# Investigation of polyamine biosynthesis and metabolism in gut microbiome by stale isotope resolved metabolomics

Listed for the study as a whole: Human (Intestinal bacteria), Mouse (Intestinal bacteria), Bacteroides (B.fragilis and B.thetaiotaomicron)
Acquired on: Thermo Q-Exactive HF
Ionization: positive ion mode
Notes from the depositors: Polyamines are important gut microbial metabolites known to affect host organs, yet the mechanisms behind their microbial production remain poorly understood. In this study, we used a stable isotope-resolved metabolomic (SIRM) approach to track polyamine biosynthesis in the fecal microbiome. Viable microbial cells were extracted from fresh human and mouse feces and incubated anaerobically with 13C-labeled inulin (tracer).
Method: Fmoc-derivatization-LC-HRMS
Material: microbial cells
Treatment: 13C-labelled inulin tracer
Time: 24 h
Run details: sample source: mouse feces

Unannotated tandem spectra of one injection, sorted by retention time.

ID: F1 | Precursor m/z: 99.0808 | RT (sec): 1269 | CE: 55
# m/z	相対強度
58.6930	65.3
68.7523	80.7
72.9248	100.0

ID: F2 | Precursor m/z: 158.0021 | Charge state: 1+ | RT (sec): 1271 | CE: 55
# m/z	相対強度
57.6037	93.4
57.8413	83.3
57.9065	86.5
73.2954	92.0
74.4370	87.8
101.9973	98.1
132.3981	100.0

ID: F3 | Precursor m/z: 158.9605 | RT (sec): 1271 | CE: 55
# m/z	相対強度
76.6072	81.9
80.9054	100.0
148.2129	83.9

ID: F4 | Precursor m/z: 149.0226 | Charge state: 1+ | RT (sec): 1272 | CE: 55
# m/z	相対強度
52.2016	84.2
67.1858	100.0
74.0989	79.2
79.1227	90.7
124.7988	93.7
126.1741	89.6
136.5056	93.6

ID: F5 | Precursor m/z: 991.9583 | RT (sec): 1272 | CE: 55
# m/z	相対強度
118.9494	72.9
279.9070	88.0
422.8929	80.9
594.6138	85.4
754.0008	76.8
769.4928	83.5
902.5740	100.0

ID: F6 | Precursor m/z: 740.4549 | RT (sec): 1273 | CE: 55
# m/z	相対強度
58.9542	75.3
180.2263	81.4
348.9459	89.6
504.5913	100.0
608.5919	88.7

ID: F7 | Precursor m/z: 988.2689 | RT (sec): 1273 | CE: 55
# m/z	相対強度
155.1332	73.7
387.7663	87.0
446.5045	79.7
635.6676	86.6
981.9388	100.0

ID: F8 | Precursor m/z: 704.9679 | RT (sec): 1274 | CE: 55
# m/z	相対強度
81.6117	82.7
83.2303	74.4
99.7300	75.9
156.5923	100.0
185.4800	90.3
222.4962	89.4
261.6823	81.2
272.6299	81.7

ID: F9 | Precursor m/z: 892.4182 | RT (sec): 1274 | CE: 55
# m/z	相対強度
137.8566	87.9
211.9244	94.2
319.7019	97.3
482.2105	98.7
590.1781	100.0

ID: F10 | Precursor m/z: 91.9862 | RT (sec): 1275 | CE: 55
# m/z	相対強度
69.5196	100.0
71.1857	97.6

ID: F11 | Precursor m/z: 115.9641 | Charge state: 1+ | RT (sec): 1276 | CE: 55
# m/z	相対強度
64.9599	96.1
84.3633	78.2
85.6649	89.6
90.9627	100.0
113.7441	89.5

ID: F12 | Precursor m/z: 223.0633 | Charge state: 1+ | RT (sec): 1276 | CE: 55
# m/z	相対強度
54.3183	76.5
75.4647	77.3
76.4690	88.0
81.2036	84.2
86.6666	90.2
158.0717	79.6
165.2964	84.5
167.5937	94.6
174.8618	100.0
183.5721	92.2

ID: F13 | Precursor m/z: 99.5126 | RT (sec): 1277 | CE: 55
# m/z	相対強度
51.6578	88.7
54.9139	80.6
56.3074	97.3
57.5838	96.1
59.4764	100.0
67.8710	99.9

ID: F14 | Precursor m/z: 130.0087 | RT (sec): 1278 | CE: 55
# m/z	相対強度
55.9352	12.1
57.9355	2.0
60.9872	3.3
71.9299	8.0
72.9377	2.5
78.9976	5.9
86.0969	2.7
88.1125	100.0
89.1157	2.5
89.9402	4.0
97.0079	20.7
107.9508	4.2
120.0236	3.6
125.9610	2.8

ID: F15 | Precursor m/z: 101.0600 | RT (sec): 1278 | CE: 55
# m/z	相対強度
55.0907	99.6
66.2384	100.0
70.1505	95.6

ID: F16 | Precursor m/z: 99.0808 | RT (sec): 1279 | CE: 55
# m/z	相対強度
76.0657	100.0

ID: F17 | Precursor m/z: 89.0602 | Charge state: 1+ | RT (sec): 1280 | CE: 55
# m/z	相対強度
57.0343	2.1
61.0292	100.0
68.9528	5.2
71.9299	4.0
71.9408	2.1
72.0451	3.5
72.9377	4.6
74.9982	4.1
89.0602	2.5

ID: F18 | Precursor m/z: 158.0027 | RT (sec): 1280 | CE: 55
# m/z	相対強度
55.9352	40.1
71.9299	3.9
72.9377	10.9
78.9975	11.7
90.9481	12.3
97.0079	100.0
106.9921	14.6
107.9505	3.6
108.9584	5.8
111.0233	3.5
113.9637	3.1
120.0236	12.0
125.0024	41.3
125.9609	6.4
128.9506	6.5
130.0077	3.7
135.9450	2.6
146.9610	6.4
148.0181	5.8
153.9556	2.3

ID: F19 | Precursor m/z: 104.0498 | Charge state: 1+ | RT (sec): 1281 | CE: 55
# m/z	相対強度
51.0759	61.7
53.5569	74.1
55.1100	82.5
55.1556	67.7
55.8343	93.9
57.0317	64.7
60.4743	73.3
75.1047	66.7
77.4831	82.1
99.8363	100.0

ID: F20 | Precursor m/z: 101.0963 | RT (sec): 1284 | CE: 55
# m/z	相対強度
52.5662	61.4
81.8052	100.0

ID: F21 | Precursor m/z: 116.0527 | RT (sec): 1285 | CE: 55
# m/z	相対強度
71.4947	81.3
79.9679	100.0
86.3094	92.0

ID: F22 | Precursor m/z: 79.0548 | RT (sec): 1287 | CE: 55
# m/z	相対強度
54.2655	86.5
58.1156	89.7
58.6859	92.5
60.6891	87.1
71.5339	100.0

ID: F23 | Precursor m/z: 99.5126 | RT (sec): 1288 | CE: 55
# m/z	相対強度
60.3031	86.4
62.3590	92.3
67.6152	92.2
69.7348	100.0
96.1213	88.7

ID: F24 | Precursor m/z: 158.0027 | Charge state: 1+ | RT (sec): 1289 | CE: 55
# m/z	相対強度
55.9352	62.7
60.9872	3.8
71.9300	6.6
72.9377	26.3
78.9976	32.6
88.9687	2.0
89.9404	7.0
90.9481	10.3
97.0079	100.0
106.9921	21.9
107.9506	6.4
113.9637	2.1
120.0237	2.7
125.0024	46.2
125.9609	4.0
128.9506	13.6
135.9452	4.2
146.9612	5.7
153.9557	3.7

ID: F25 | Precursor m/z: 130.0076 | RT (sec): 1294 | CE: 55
# m/z	相対強度
55.9352	27.2
60.9872	2.9
69.0706	3.8
71.9299	11.8
72.9378	4.6
78.9975	6.8
86.0970	3.0
88.1125	100.0
89.9403	6.3
97.0079	28.7
107.9505	7.0
120.0235	2.6
125.9609	4.6

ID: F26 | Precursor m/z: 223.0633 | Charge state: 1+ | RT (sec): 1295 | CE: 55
# m/z	相対強度
51.0392	4.4
73.0474	49.4
91.0578	56.8
155.9741	6.6
207.0313	11.4
209.0111	100.0
210.0113	11.4
214.9839	5.2

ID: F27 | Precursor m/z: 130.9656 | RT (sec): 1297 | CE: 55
# m/z	相対強度
55.9352	2.9
60.9871	3.2
71.9299	30.6
72.9377	14.0
78.9977	3.4
86.0965	2.3
88.1125	100.0
89.1157	11.9
89.9403	16.1
90.9484	2.7
97.0079	24.2
107.9504	12.3
120.0237	3.4
125.9610	11.9
130.9660	5.9

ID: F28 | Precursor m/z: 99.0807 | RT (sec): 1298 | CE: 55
# m/z	相対強度
50.2493	70.2
54.4618	76.5
60.4203	91.3
94.1340	100.0

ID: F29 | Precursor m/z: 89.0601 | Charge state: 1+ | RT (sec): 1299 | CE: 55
# m/z	相対強度
50.0377	78.2
54.9192	100.0

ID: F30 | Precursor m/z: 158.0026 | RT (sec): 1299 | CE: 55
# m/z	相対強度
62.0089	80.4
65.9720	87.8
84.0871	88.8
105.8897	100.0
